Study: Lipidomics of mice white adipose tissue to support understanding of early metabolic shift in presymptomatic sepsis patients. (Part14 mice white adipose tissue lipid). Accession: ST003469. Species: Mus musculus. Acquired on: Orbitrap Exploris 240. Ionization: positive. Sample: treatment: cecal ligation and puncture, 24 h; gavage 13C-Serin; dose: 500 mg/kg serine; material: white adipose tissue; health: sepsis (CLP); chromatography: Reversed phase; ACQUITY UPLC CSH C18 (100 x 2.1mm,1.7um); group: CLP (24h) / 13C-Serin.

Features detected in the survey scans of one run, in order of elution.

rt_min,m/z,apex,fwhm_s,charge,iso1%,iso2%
3.18,461.241,5.5e5,4,-,-,-
3.18,236.168,4.9e5,14,-,-,-
3.18,370.368,4.9e5,3,-,-,-
3.18,1022.852,4.3e5,3,-,-,-
3.18,449.212,4.3e5,3,-,-,-
3.18,380.209,4.2e5,5,-,-,-
3.18,923.739,4.2e5,3,-,-,-
3.18,890.465,4.1e5,3,-,-,-
3.18,1081.762,3.9e5,3,-,-,-
3.18,378.209,3.5e5,4,-,-,-
3.18,806.514,3.5e5,3,-,-,-
3.18,1021.849,3.5e5,4,-,-,-
3.18,947.785,3.5e5,4,1,64,-
3.18,744.584,3.4e5,3,-,-,-
3.18,339.183,3.4e5,4,-,-,-
3.18,840.158,3.2e5,3,1,85,47
3.18,785.548,3.1e5,7,1,59,-
3.18,503.327,3.1e5,4,-,-,-
3.18,1074.769,3.0e5,4,1,62,-
3.18,1106.892,3.0e5,3,-,-,-
3.18,451.211,3.0e5,3,-,-,-
3.18,931.643,2.9e5,3,-,-,-
3.18,961.180,2.9e5,3,2,99,-
3.18,809.562,2.9e5,3,-,-,-
3.18,1061.787,2.8e5,3,1,69,-
3.18,1306.094,2.8e5,3,1,77,-
3.19,694.483,1.1e6,6,1,53,25
3.19,665.529,4.3e5,6,-,-,-
3.19,453.253,3.1e5,6,-,-,-
3.19,695.097,2.9e5,3,-,-,-
3.20,762.569,1.9e6,6,-,-,-
3.20,690.140,1.7e6,4,1,60,41
3.20,769.575,1.7e6,6,-,-,-
3.20,371.240,1.1e6,7,1,25,-
3.20,210.110,7.2e5,6,-,-,-
3.20,571.397,6.6e5,9,1,42,-
3.21,396.232,1.1e6,5,1,33,-
3.21,566.442,6.5e5,8,-,-,-
3.21,765.607,6.0e5,6,1,58,-
3.21,423.326,4.8e5,3,-,-,-
3.21,463.319,3.6e5,3,-,-,-
3.22,597.115,7.2e5,3,1,48,51
3.22,511.256,6.2e5,5,-,-,-
3.22,336.326,4.8e5,3,-,-,-
3.22,300.145,3.8e5,19,-,-,-
3.22,654.332,3.4e5,8,-,-,-
3.22,718.501,3.3e5,7,1,49,-
3.22,304.300,2.8e5,41,-,-,-
3.23,593.158,2.5e6,5,1,57,35
3.23,528.427,1.4e6,5,1,40,-
3.23,579.105,6.1e5,5,1,56,41
3.23,783.664,4.8e5,3,1,67,-
3.23,770.668,4.1e5,5,1,77,-
3.23,642.174,4.0e5,4,1,38,-
3.23,798.699,3.3e5,3,-,-,-
3.23,716.401,2.8e5,4,-,-,-
3.24,505.178,2.3e6,3,1,44,32
3.24,533.381,1.8e6,5,1,35,-
3.24,449.116,1.6e6,4,1,29,-
3.24,564.251,8.9e5,3,1,48,-
3.24,359.029,4.9e5,5,1,35,-
3.24,549.355,3.5e5,5,-,-,-
3.24,656.191,3.3e5,4,1,56,-
3.24,438.379,2.9e5,15,-,-,-
3.25,672.220,1.8e6,3,1,64,44
3.25,523.097,1.3e6,4,1,48,28
3.25,595.133,1.1e6,3,1,61,-
3.25,388.394,1.1e6,45,-,-,-
3.25,651.101,1.1e6,3,1,45,34
3.25,549.416,3.5e5,4,2,75,-
3.25,468.391,3.5e5,5,-,-,-
3.26,658.204,3.4e6,3,1,63,48
3.26,635.129,2.3e6,3,1,56,39
3.26,686.236,1.9e6,3,1,66,44
3.26,391.284,1.3e6,3,1,16,-
3.26,537.148,1.2e6,5,-,-,-
3.26,538.149,8.1e5,4,-,-,-
3.26,464.374,5.8e5,4,-,-,-
3.26,539.147,4.9e5,6,1,36,-
3.27,447.099,3.5e6,4,1,36,24
3.27,559.131,1.2e6,5,1,53,32
3.27,575.105,1.2e6,5,1,49,44
3.27,596.223,1.1e6,5,1,51,35
3.27,415.037,9.5e5,5,1,44,24
3.27,413.267,4.1e5,3,-,-,-
3.27,536.165,3.2e5,6,-,-,-
3.29,582.207,2.4e6,4,1,47,31
3.29,505.086,3.6e5,4,-,-,-
3.30,524.130,1.9e6,3,1,41,31
3.30,778.211,1.7e6,5,1,70,61
3.30,568.192,1.4e6,4,1,55,38
3.30,507.103,1.4e6,3,1,42,22
3.30,431.068,6.0e5,6,1,43,23
3.30,834.274,2.9e5,5,1,63,-
3.31,656.226,3.4e6,3,1,55,35
3.31,521.118,3.3e6,4,1,49,33
3.31,611.168,3.3e6,5,1,56,39
3.31,684.257,8.4e5,3,1,59,30
3.31,672.244,3.1e5,5,1,52,-
3.31,676.566,3.0e5,4,-,-,-
3.32,633.149,6.8e5,3,1,46,31
3.32,649.124,5.6e5,4,1,55,38
3.33,688.161,8.4e5,6,1,63,43
3.33,764.159,4.8e5,5,-,-,-
3.33,765.160,3.9e5,4,1,70,45
3.34,632.194,7.6e5,6,1,29,-
3.34,482.405,3.1e5,42,-,-,-
3.35,593.158,3.1e6,3,1,56,40
3.35,840.158,1.9e6,3,1,74,65
3.35,409.272,1.9e6,4,1,25,-
3.35,444.405,1.7e6,5,1,27,5
3.35,241.180,1.1e6,3,1,16,-
3.35,430.389,9.1e5,4,1,29,-
3.35,388.342,7.2e5,3,1,27,-
3.35,295.263,7.1e5,4,1,20,-
3.35,414.358,6.9e5,3,-,-,-
3.35,263.237,6.2e5,4,1,18,-
3.35,763.606,5.4e5,3,1,42,-
3.35,868.188,4.6e5,3,1,87,63
3.36,690.139,1.4e6,3,1,67,55
3.38,588.447,3.0e5,3,1,33,-
3.41,452.446,5.9e5,5,1,32,-
3.45,297.082,3.3e6,4,-,-,-
3.45,355.070,1.9e6,4,1,29,15
3.45,299.062,1.6e6,5,-,-,-
3.45,461.151,6.6e5,4,-,-,-
3.45,281.051,5.3e5,5,-,-,-
3.45,506.209,4.5e5,4,1,48,-
3.45,462.152,4.0e5,4,-,-,-
3.45,299.078,3.9e5,4,1,21,-
3.45,482.173,3.6e5,4,-,-,-
3.45,499.107,3.5e5,4,1,52,-
3.45,221.084,3.4e5,4,-,-,-
3.45,239.095,3.0e5,4,-,-,-
3.46,593.158,3.7e6,3,1,55,-
3.46,431.068,3.3e6,3,1,33,28
3.46,670.242,1.7e6,4,1,57,-
3.46,611.168,1.5e6,3,1,64,50
3.46,429.089,1.0e6,4,1,35,19
3.46,649.124,9.8e5,4,1,57,-
3.46,684.257,9.7e5,4,-,-,-
3.46,685.258,7.0e5,4,1,37,-
3.46,503.107,6.0e5,4,1,39,27
3.46,298.082,5.3e5,5,-,-,-
3.46,634.148,4.5e5,3,-,-,-
3.46,447.099,4.5e5,4,1,41,28
3.46,415.037,2.8e5,5,-,-,-
3.47,521.118,2.9e6,4,1,44,28
3.47,563.075,4.0e5,3,1,48,-
3.47,644.188,3.5e5,3,-,-,-
3.47,300.061,3.0e5,5,-,-,-
3.47,579.105,2.9e5,4,-,-,-
3.47,566.176,2.9e5,3,1,42,-
3.48,595.135,3.5e6,3,1,57,36
3.48,635.128,2.5e6,3,1,50,41
3.48,672.219,2.2e6,4,1,59,47
3.48,651.102,1.8e6,4,1,54,46
3.48,686.234,9.1e5,4,-,-,-
3.48,523.096,7.3e5,4,1,37,31
3.48,687.236,6.6e5,4,1,63,23
3.48,875.295,2.7e5,5,1,84,54
3.52,512.467,6.2e5,4,1,33,-
3.52,779.211,5.8e5,5,-,-,-
3.54,746.204,2.9e5,3,1,63,-
3.55,690.140,9.0e5,4,1,61,50
3.56,411.344,3.5e5,5,-,-,-
3.57,546.407,1.9e6,4,1,38,-
3.57,584.451,7.4e5,3,1,37,-
3.57,518.375,3.1e5,5,-,-,-
3.58,473.318,1.2e6,3,1,31,-
3.59,299.062,3.6e6,5,-,-,-
3.59,202.078,2.0e6,5,1,13,-
3.59,580.192,1.8e6,4,1,54,35
3.59,559.074,1.4e6,3,1,48,39
3.59,503.107,1.2e6,4,-,-,-
3.59,281.052,9.0e5,5,1,22,12
3.59,504.108,7.5e5,3,1,43,-
3.59,225.043,7.1e5,4,-,-,-
3.59,300.061,7.1e5,5,-,-,-
3.59,301.058,4.2e5,5,-,-,-
3.59,543.100,3.8e5,5,1,57,46
3.59,224.063,3.6e5,4,-,-,-
3.59,227.022,3.0e5,4,-,-,-
3.59,539.199,2.9e5,3,-,-,-
3.60,223.064,2.0e6,5,-,-,-
3.60,297.082,1.5e6,5,1,22,17
3.60,552.160,3.3e5,5,1,48,-
3.60,203.086,2.9e5,5,-,-,-
3.60,564.161,2.8e5,4,1,41,-
3.63,362.298,2.3e6,5,2,52,-
3.63,478.178,2.0e6,4,1,41,26
3.63,355.070,2.0e6,4,1,34,16
3.63,499.107,3.4e5,3,-,-,-
3.66,688.161,6.0e5,6,-,-,-
3.66,689.162,4.3e5,5,1,70,32
3.68,562.402,6.3e5,5,1,39,-
3.71,518.376,2.6e6,3,1,34,-
3.71,481.284,1.4e6,3,1,31,-
3.71,497.258,7.6e5,3,-,-,-
3.71,561.426,3.4e5,3,-,-,-
